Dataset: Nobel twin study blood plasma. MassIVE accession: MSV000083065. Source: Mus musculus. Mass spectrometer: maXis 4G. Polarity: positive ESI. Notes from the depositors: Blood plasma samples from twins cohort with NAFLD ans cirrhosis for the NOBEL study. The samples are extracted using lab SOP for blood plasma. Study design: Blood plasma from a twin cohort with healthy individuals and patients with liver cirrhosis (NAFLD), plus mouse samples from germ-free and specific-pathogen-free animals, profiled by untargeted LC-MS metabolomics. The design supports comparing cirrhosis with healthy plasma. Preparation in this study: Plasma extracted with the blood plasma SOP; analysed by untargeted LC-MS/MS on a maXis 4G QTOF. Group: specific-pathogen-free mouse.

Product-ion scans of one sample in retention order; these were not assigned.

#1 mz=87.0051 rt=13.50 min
ProductMz | rel. int.
:--- | :---
77.0012 | 100
77.9989 | 92
81.9961 | 38

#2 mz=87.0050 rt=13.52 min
ProductMz | rel. int.
:--- | :---
77.0030 | 31
82.0007 | 27
84.0147 | 36
85.0269 | 25
87.0050 | 100

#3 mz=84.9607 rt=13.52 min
ProductMz | rel. int.
:--- | :---
79.0055 | 2
79.9997 | 6
84.9606 | 100

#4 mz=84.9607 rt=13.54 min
ProductMz | rel. int.
:--- | :---
80.9954 | 8
83.0181 | 7
84.9607 | 100

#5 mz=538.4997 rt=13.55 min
ProductMz | rel. int.
:--- | :---
95.0136 | 10
132.9691 | 9
168.9772 | 11
214.9149 | 14
229.9337 | 12
239.0813 | 13
248.9182 | 10
262.8408 | 10
286.8373 | 9
321.9655 | 10
336.2928 | 11
339.9477 | 11
347.9940 | 11
352.3840 | 11
361.7552 | 12
381.7866 | 9
402.2938 | 13
407.3056 | 11
413.8535 | 13
426.0551 | 9
464.3022 | 10
467.6706 | 13
479.8687 | 9
490.2444 | 12
490.7937 | 11
498.4926 | 100
507.4965 | 94
508.0009 | 13

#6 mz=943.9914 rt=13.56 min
ProductMz | rel. int.
:--- | :---
115.9569 | 5
149.0185 | 5
159.0950 | 5
168.9560 | 8
223.0369 | 8
230.8859 | 11
234.8330 | 5
235.0826 | 5
278.9059 | 5
323.1010 | 5
323.2350 | 5
359.1624 | 22
360.1685 | 7
526.5545 | 6
570.3188 | 6
591.7961 | 6
615.3531 | 6
638.6757 | 5
718.6514 | 5
759.7331 | 5
802.5942 | 6
893.4788 | 6
893.7097 | 5
909.6374 | 6
922.0019 | 11
940.8470 | 6
941.4585 | 7
943.9885 | 100

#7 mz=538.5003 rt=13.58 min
ProductMz | rel. int.
:--- | :---
144.9933 | 11
167.1063 | 11
167.9396 | 10
185.9818 | 10
188.9240 | 19
224.9643 | 12
241.0757 | 10
261.8669 | 10
268.1438 | 10
290.9341 | 10
302.8134 | 12
308.1363 | 12
313.0271 | 10
321.9188 | 13
350.7326 | 10
368.7017 | 12
397.8243 | 11
418.8640 | 13
422.3284 | 12
427.2358 | 12
433.9451 | 12
439.2908 | 11
456.8155 | 11
474.9279 | 12
494.4528 | 10
498.4934 | 100
507.4928 | 76
507.9876 | 10

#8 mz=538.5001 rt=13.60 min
ProductMz | rel. int.
:--- | :---
95.0089 | 15
104.1092 | 17
167.0417 | 11
230.9183 | 15
238.9568 | 13
247.9330 | 13
248.9144 | 20
272.9737 | 13
289.3146 | 11
310.3661 | 15
330.9621 | 12
408.7218 | 13
417.7627 | 12
424.3255 | 12
436.7766 | 13
451.4843 | 15
461.6687 | 12
469.1942 | 12
475.8728 | 13
477.5067 | 15
480.7716 | 13
498.4887 | 64
498.5573 | 14
498.7022 | 12
499.0104 | 14
504.2508 | 13
507.4944 | 100
516.4962 | 16

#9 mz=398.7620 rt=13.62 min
ProductMz | rel. int.
:--- | :---
86.0974 | 36
105.0282 | 19
115.9612 | 28
116.9670 | 19
131.9646 | 18
163.0169 | 41
202.0566 | 20
215.0226 | 25
219.8781 | 22
230.8895 | 32
260.8663 | 19
264.9919 | 20
277.1370 | 22
319.1914 | 61
332.2145 | 24
336.7828 | 24
337.2091 | 100
338.2095 | 38
339.2211 | 19
341.1999 | 22
349.8781 | 27
355.2137 | 22
356.9932 | 26
357.9117 | 19
367.0013 | 21
372.2114 | 27
379.2505 | 27
388.2559 | 32

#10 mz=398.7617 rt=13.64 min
ProductMz | rel. int.
:--- | :---
95.0880 | 7
123.1174 | 10
125.0011 | 8
184.0768 | 8
184.9382 | 9
194.9220 | 8
264.2659 | 15
272.0996 | 7
300.9297 | 11
311.9230 | 8
313.2046 | 10
318.7985 | 8
319.1973 | 26
327.3754 | 10
331.2135 | 21
334.9948 | 7
337.2050 | 100
338.2094 | 20
339.2104 | 14
345.9955 | 8
355.9825 | 13
356.9900 | 8
363.0197 | 8
365.8585 | 10
366.8025 | 9
367.9202 | 10
397.1595 | 8
398.7632 | 19

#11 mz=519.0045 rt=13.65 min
ProductMz | rel. int.
:--- | :---
168.9765 | 15
214.9221 | 25
226.8932 | 17
267.2655 | 19
310.3844 | 19
320.9155 | 19
331.0085 | 15
388.0216 | 16
394.9385 | 17
397.8465 | 24
400.4305 | 18
423.4883 | 19
425.2438 | 17
426.5242 | 17
429.7947 | 17
431.9408 | 17
441.8047 | 17
445.3481 | 28
447.9204 | 22
485.7665 | 16
487.2218 | 16
487.8305 | 16
496.3951 | 19
497.1818 | 20
498.5019 | 100
507.4939 | 80
507.5650 | 16
508.0370 | 19

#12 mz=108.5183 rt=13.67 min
ProductMz | rel. int.
:--- | :---
77.0008 | 3
77.9993 | 20
79.9443 | 1
82.0064 | 1
82.9976 | 8
86.0082 | 6
87.0049 | 100
89.0011 | 2
89.9641 | 1
90.9029 | 1
90.9470 | 1
95.0149 | 7
95.9310 | 1
96.0103 | 48
97.9191 | 1
97.9559 | 3
98.0149 | 3
99.9510 | 4
105.0143 | 7

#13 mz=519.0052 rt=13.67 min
ProductMz | rel. int.
:--- | :---
105.0374 | 20
158.9297 | 19
187.9618 | 24
208.8843 | 18
217.8211 | 18
238.9555 | 24
264.9187 | 24
302.1160 | 16
305.7817 | 17
334.3380 | 22
336.7943 | 24
340.9318 | 19
344.7820 | 16
356.4414 | 17
374.9449 | 17
381.6725 | 17
402.7955 | 24
429.0499 | 18
442.7967 | 17
467.2350 | 17
475.0109 | 18
479.4300 | 18
482.8650 | 21
498.4946 | 100
498.9961 | 27
504.1118 | 18
506.5016 | 16
507.5000 | 95

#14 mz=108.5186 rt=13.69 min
ProductMz | rel. int.
:--- | :---
77.0029 | 7
77.0240 | 3
78.0001 | 19
81.9351 | 2
82.0003 | 2
82.9762 | 2
82.9970 | 7
85.0093 | 3
86.0077 | 12
87.0044 | 100
87.0574 | 3
89.9393 | 1
90.9053 | 2
90.9489 | 5
95.0124 | 10
96.0104 | 47
96.9997 | 2
97.0177 | 2
98.0134 | 6
99.9510 | 6
104.0177 | 2
105.0177 | 8
106.0156 | 2
106.0371 | 2

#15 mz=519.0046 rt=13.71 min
ProductMz | rel. int.
:--- | :---
103.9291 | 17
139.0096 | 22
149.0596 | 27
172.8610 | 20
179.9648 | 17
205.8756 | 24
211.0903 | 18
248.0260 | 19
250.9144 | 18
252.9635 | 26
271.2794 | 17
290.0940 | 16
298.9369 | 17
335.0795 | 21
366.8737 | 17
371.0588 | 16
402.8624 | 20
428.7470 | 18
435.4775 | 16
437.7652 | 18
438.8589 | 23
441.8617 | 19
449.7615 | 16
451.4904 | 46
454.9189 | 20
498.4958 | 70
498.9884 | 17
507.4960 | 100

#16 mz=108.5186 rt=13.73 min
ProductMz | rel. int.
:--- | :---
77.0030 | 4
77.9991 | 20
81.9382 | 1
81.9977 | 2
86.0075 | 20
86.9293 | 1
87.0050 | 100
87.0529 | 2
87.1005 | 2
88.0085 | 1
92.0031 | 1
93.0216 | 2
94.0225 | 2
95.0126 | 10
95.9500 | 1
96.0102 | 36
97.0106 | 2
98.0275 | 3
99.9501 | 2
101.9899 | 1
105.0139 | 6
106.0368 | 2

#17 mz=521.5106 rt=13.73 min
ProductMz | rel. int.
:--- | :---
158.9636 | 10
207.8301 | 9
223.0034 | 9
247.9314 | 9
263.9078 | 9
287.9160 | 9
342.7462 | 12
380.9038 | 8
404.1363 | 9
405.2737 | 8
416.8100 | 9
421.7978 | 10
421.8957 | 10
427.7513 | 10
428.8555 | 9
435.2573 | 10
443.8509 | 12
452.1766 | 9
453.4123 | 11
467.8756 | 10
468.9505 | 10
489.2393 | 13
489.5162 | 9
498.4913 | 99
498.7893 | 9
498.9944 | 12
506.7554 | 12
507.4992 | 100

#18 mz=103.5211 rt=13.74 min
ProductMz | rel. int.
:--- | :---
79.0183 | 62
88.0240 | 100
89.0223 | 50
92.0403 | 35
97.0277 | 74
97.9818 | 20
100.9918 | 26

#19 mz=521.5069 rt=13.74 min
ProductMz | rel. int.
:--- | :---
119.0860 | 14
186.9722 | 17
213.9352 | 15
223.0599 | 17
240.9096 | 14
247.9329 | 18
250.9163 | 25
260.9401 | 13
285.8312 | 14
321.9350 | 18
325.3059 | 19
371.4414 | 15
381.9490 | 16
402.9186 | 16
416.2445 | 18
422.1972 | 16
443.3712 | 15
443.8967 | 15
447.9362 | 18
451.4900 | 39
459.7820 | 17
479.7841 | 15
495.7020 | 17
498.4925 | 64
498.9934 | 33
500.9835 | 15
507.4940 | 100
507.9979 | 32

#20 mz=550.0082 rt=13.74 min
ProductMz | rel. int.
:--- | :---
115.9616 | 65
116.9650 | 11
133.9705 | 49
175.9959 | 9
212.0061 | 8
229.9200 | 10
236.9594 | 10
247.9378 | 12
259.9431 | 9
279.8909 | 9
319.9276 | 11
320.9210 | 9
349.2325 | 9
375.3340 | 9
470.9835 | 16
471.1395 | 8
471.4862 | 12
471.9789 | 9
489.2940 | 9
496.4763 | 9
525.9911 | 10
526.5047 | 17
526.9926 | 100
527.4941 | 40
527.9913 | 17
528.9910 | 15
538.4943 | 11
539.2480 | 9

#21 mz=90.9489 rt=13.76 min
ProductMz | rel. int.
:--- | :---
77.0139 | 22
78.9992 | 43
79.0182 | 12
84.9589 | 9
86.0169 | 16
87.0046 | 70
87.9725 | 10
88.0054 | 100
88.0264 | 11
89.0028 | 65
89.0532 | 14
89.1243 | 5

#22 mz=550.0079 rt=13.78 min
ProductMz | rel. int.
:--- | :---
113.9678 | 7
115.9597 | 40
117.9584 | 11
133.9698 | 55
166.9465 | 7
212.9268 | 7
227.8992 | 6
229.9215 | 10
296.9307 | 7
424.4780 | 8
433.9345 | 7
439.3709 | 8
443.0008 | 8
450.2122 | 6
453.9513 | 8
470.9834 | 10
478.3720 | 6
482.4991 | 6
517.9835 | 10
526.5034 | 15
526.9932 | 100
527.4929 | 22
527.9892 | 38
528.4849 | 9
528.9891 | 19
529.9980 | 6
536.9988 | 21
538.9940 | 12

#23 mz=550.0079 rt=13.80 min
ProductMz | rel. int.
:--- | :---
115.9611 | 62
131.9756 | 13
175.9908 | 7
229.9258 | 7
270.8228 | 6
282.8977 | 8
285.8771 | 6
299.9276 | 9
331.0009 | 6
339.9371 | 10
339.9733 | 7
414.9147 | 6
434.8683 | 8
438.3817 | 6
496.4741 | 8
498.4975 | 9
510.5161 | 8
514.5009 | 6
518.9977 | 10
519.4952 | 6
525.9947 | 18
526.4961 | 15
526.9921 | 100
527.4912 | 13
527.9960 | 21
528.4880 | 7
531.5067 | 9
536.9957 | 14

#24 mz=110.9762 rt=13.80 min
ProductMz | rel. int.
:--- | :---
77.9999 | 21
82.9974 | 2
87.0050 | 100
88.0051 | 7
88.0253 | 2
90.0088 | 4
90.9479 | 1
92.9038 | 1
96.0103 | 51
97.0088 | 21
97.0320 | 6
98.0065 | 5
98.9906 | 1
99.0143 | 13
99.9480 | 3
100.0146 | 2
105.0150 | 6
106.0165 | 6
107.0131 | 2
110.9754 | 2

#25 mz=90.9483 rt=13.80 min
ProductMz | rel. int.
:--- | :---
77.9979 | 16
78.1090 | 7
79.0181 | 39
83.9360 | 13
84.9467 | 17
87.0047 | 100
88.0059 | 88
88.0226 | 58

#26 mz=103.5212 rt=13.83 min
ProductMz | rel. int.
:--- | :---
79.0189 | 39
79.0374 | 14
80.0160 | 54
84.0165 | 11
84.9615 | 10
88.0257 | 100
89.0201 | 30
90.0209 | 58
97.0304 | 28
99.0259 | 31

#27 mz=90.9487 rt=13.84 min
ProductMz | rel. int.
:--- | :---
77.9994 | 32
79.9958 | 22
86.0187 | 16
87.0044 | 96
88.0043 | 100
88.0244 | 91
88.9526 | 11
89.0027 | 47

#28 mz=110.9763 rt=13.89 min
ProductMz | rel. int.
:--- | :---
78.0000 | 20
81.9388 | 1
82.9972 | 4
87.0051 | 100
88.0049 | 7
88.0248 | 2
90.0133 | 2
96.0104 | 67
97.0112 | 9
97.0305 | 2
98.0076 | 4
99.0133 | 15
99.9470 | 2
105.0158 | 6
106.0147 | 5
107.0155 | 2
108.0192 | 2

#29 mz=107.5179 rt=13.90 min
ProductMz | rel. int.
:--- | :---
77.0016 | 23
82.9990 | 12
85.9439 | 10
86.0072 | 23
87.0731 | 14
89.9408 | 11
93.0219 | 62
95.0110 | 100
96.0118 | 12
105.0338 | 10

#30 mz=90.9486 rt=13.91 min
ProductMz | rel. int.
:--- | :---
77.0124 | 14
78.9990 | 24
81.9375 | 8
82.9967 | 13
86.0193 | 12
87.0051 | 100
88.0043 | 10
88.0246 | 30

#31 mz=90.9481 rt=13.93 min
ProductMz | rel. int.
:--- | :---
77.0142 | 13
79.0196 | 25
81.9361 | 11
83.0002 | 25
86.0214 | 22
87.0061 | 100
88.0059 | 46
88.0238 | 17
89.0016 | 11
90.9503 | 6

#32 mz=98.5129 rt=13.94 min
ProductMz | rel. int.
:--- | :---
77.9993 | 23
82.9969 | 7
86.0085 | 3
87.0054 | 98
87.0889 | 4
88.0247 | 10
89.9388 | 4
95.0126 | 6
95.9894 | 3
96.0103 | 100
97.0081 | 7

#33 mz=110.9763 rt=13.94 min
ProductMz | rel. int.
:--- | :---
77.9996 | 21
78.9987 | 1
82.9974 | 7
87.0049 | 100
88.0053 | 5
89.0041 | 1
96.0102 | 71
97.0104 | 9
98.0093 | 3
99.0136 | 16
99.9494 | 4
105.0159 | 8
106.0144 | 2
108.0184 | 2
110.9756 | 3

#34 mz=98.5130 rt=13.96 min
ProductMz | rel. int.
:--- | :---
78.0005 | 7
82.9972 | 3
86.9813 | 2
87.0051 | 100
90.9471 | 3
95.0116 | 2
96.0104 | 81
96.0476 | 1
97.0095 | 5

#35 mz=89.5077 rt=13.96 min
ProductMz | rel. int.
:--- | :---
77.9997 | 17
79.0197 | 1
81.9411 | 1
83.0001 | 2
86.0077 | 7
87.0051 | 100
88.0066 | 4

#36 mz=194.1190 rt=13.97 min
ProductMz | rel. int.
:--- | :---
84.9580 | 12
105.0716 | 13
107.9623 | 13
109.9596 | 17
110.9770 | 10
116.9664 | 12
117.9327 | 15
124.9628 | 12
132.9699 | 18
133.9330 | 17
133.9655 | 10
135.0444 | 14
139.9420 | 11
140.9480 | 12
141.9683 | 13
145.9007 | 13
149.0000 | 14
164.9842 | 100
166.1131 | 11
166.9676 | 11
168.9422 | 12
169.9406 | 14
170.9104 | 18
171.9578 | 11
171.9714 | 12
172.9850 | 12
173.0326 | 17
179.9858 | 15

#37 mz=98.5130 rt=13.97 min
ProductMz | rel. int.
:--- | :---
77.9992 | 32
81.9609 | 2
86.0078 | 8
86.9388 | 2
87.0051 | 100
88.0063 | 9
90.9494 | 3
95.0088 | 2
96.0105 | 80
97.0102 | 11

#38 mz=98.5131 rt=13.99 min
ProductMz | rel. int.
:--- | :---
77.9988 | 23
78.9994 | 5
81.9397 | 2
86.0064 | 4
87.0046 | 100
88.0057 | 5
89.9624 | 4
90.9474 | 3
96.0102 | 78

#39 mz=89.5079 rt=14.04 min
ProductMz | rel. int.
:--- | :---
78.0006 | 15
79.0016 | 1
79.0202 | 2
82.9999 | 1
86.0078 | 3
86.0492 | 2
87.0048 | 100
87.0749 | 3
88.0026 | 2

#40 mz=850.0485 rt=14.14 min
ProductMz | rel. int.
:--- | :---
83.0222 | 3
154.9998 | 3
175.9899 | 14
185.9486 | 3
236.9668 | 5
245.9355 | 4
246.9204 | 4
259.9474 | 3
286.0761 | 4
319.9332 | 4
359.9395 | 6
411.9366 | 6
513.6574 | 4
545.9479 | 3
563.9640 | 8
609.8425 | 3
620.7275 | 3
655.9775 | 4
675.9789 | 7
677.9756 | 3
684.8286 | 4
691.6417 | 3
695.9932 | 4
704.7238 | 3
771.8425 | 4
807.9983 | 100
809.0032 | 29
850.0410 | 16

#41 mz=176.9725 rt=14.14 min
ProductMz | rel. int.
:--- | :---
81.0696 | 14
89.9489 | 11
104.0102 | 8
112.9920 | 11
116.9680 | 16
117.9491 | 5
121.0639 | 13
125.0025 | 18
128.9520 | 75
131.0022 | 40
135.9467 | 12
146.9603 | 15
147.9695 | 18
149.0113 | 19
153.0154 | 18
153.9051 | 11
153.9497 | 16
154.0196 | 11
157.0435 | 12
158.0087 | 7
158.9602 | 62
159.9724 | 16
160.9471 | 16
165.9845 | 8
169.9814 | 18
171.0248 | 17
176.9708 | 100

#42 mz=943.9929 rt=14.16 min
ProductMz | rel. int.
:--- | :---
175.9496 | 6
207.9251 | 11
219.9480 | 8
349.6858 | 10
352.8964 | 6
378.2219 | 8
455.9146 | 6
494.7456 | 6
514.1312 | 8
525.8302 | 9
582.5898 | 12
584.6734 | 8
586.6735 | 12
596.1768 | 8
617.3710 | 9
688.2699 | 9
736.7361 | 9
775.2642 | 11
789.9044 | 5
796.2875 | 9
805.7594 | 15
820.8217 | 5
853.8904 | 5
886.2016 | 9
923.9309 | 9
936.3533 | 7
940.9964 | 5
943.9917 | 100

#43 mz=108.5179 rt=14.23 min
ProductMz | rel. int.
:--- | :---
77.0018 | 5
77.9988 | 31
79.0073 | 3
82.9978 | 21
84.9590 | 2
87.0055 | 100
89.9325 | 6
95.0155 | 5
95.0310 | 9
96.0104 | 69
97.0019 | 8
99.0127 | 7
100.0264 | 5

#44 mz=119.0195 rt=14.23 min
ProductMz | rel. int.
:--- | :---
76.9343 | 79
88.0053 | 100
90.9760 | 69
95.0349 | 62
96.0100 | 83
101.0623 | 62
101.9436 | 83
108.0161 | 90
113.9575 | 65

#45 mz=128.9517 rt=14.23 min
ProductMz | rel. int.
:--- | :---
86.9597 | 15
88.0972 | 9
88.9691 | 37
102.0534 | 11
104.0286 | 12
111.1180 | 13
117.0428 | 20
118.9229 | 13
118.9662 | 6
119.0004 | 8
123.9682 | 8
128.9523 | 100

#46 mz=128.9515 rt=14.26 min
ProductMz | rel. int.
:--- | :---
87.9554 | 12
88.0220 | 12
100.9893 | 8
101.0177 | 3
114.9689 | 9
119.0030 | 12
124.9676 | 14
128.9520 | 100

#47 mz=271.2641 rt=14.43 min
ProductMz | rel. int.
:--- | :---
95.0480 | 12
114.9256 | 10
123.9435 | 13
131.1073 | 13
136.9348 | 12
148.9789 | 9
151.0775 | 10
164.9830 | 9
165.1545 | 10
166.9982 | 11
170.9666 | 10
181.1174 | 11
186.9650 | 11
188.8819 | 9
189.9307 | 9
195.0221 | 9
197.9919 | 19
198.9152 | 10
210.0836 | 10
212.9661 | 10
224.0170 | 8
229.0141 | 11
230.0443 | 12
233.0317 | 10
245.8889 | 10
246.9206 | 9
266.9157 | 9
271.2627 | 100

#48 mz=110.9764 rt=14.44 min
ProductMz | rel. int.
:--- | :---
77.9987 | 17
82.9960 | 2
84.0000 | 5
84.9449 | 2
87.0050 | 100
88.0056 | 9
88.0223 | 4
90.0057 | 2
91.0132 | 4
96.0103 | 66
96.0751 | 3
97.0096 | 6
97.0306 | 3
97.9541 | 2
98.0159 | 2
99.0158 | 10
99.9502 | 3
102.9520 | 2
105.0152 | 5
106.0159 | 8
107.0185 | 4
108.9580 | 1
110.9765 | 4

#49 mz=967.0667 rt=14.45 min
ProductMz | rel. int.
:--- | :---
186.9605 | 4
228.9105 | 5
235.9771 | 7
238.9629 | 4
246.9197 | 9
257.8625 | 4
258.9873 | 5
291.9403 | 4
317.9303 | 4
319.9302 | 10
421.4630 | 4
429.3988 | 6
469.8277 | 4
599.7424 | 5
613.5691 | 5
635.9831 | 6
678.9837 | 4
710.9065 | 6
737.8265 | 4
755.7271 | 5
780.0612 | 4
789.9939 | 5
912.6472 | 5
922.0139 | 100
923.0263 | 14
924.0225 | 9
927.7336 | 4
935.0214 | 4

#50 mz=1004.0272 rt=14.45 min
ProductMz | rel. int.
:--- | :---
83.0211 | 15
84.0784 | 6
203.0505 | 5
314.9590 | 8
370.7913 | 5
380.9091 | 8
447.8623 | 9
474.9086 | 12
477.4062 | 7
498.4090 | 6
545.9493 | 7
550.7747 | 7
713.9681 | 6
742.2014 | 8
759.4440 | 7
801.5771 | 5
832.6263 | 8
854.4596 | 5
856.5462 | 7
912.8102 | 5
922.0208 | 11
922.0872 | 4
922.9836 | 7
943.9907 | 100
945.0007 | 40
945.9940 | 9
1001.9294 | 14

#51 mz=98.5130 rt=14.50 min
ProductMz | rel. int.
:--- | :---
78.0003 | 18
80.9927 | 9
82.9950 | 11
86.0089 | 10
87.0049 | 100
88.0053 | 6
96.0099 | 82
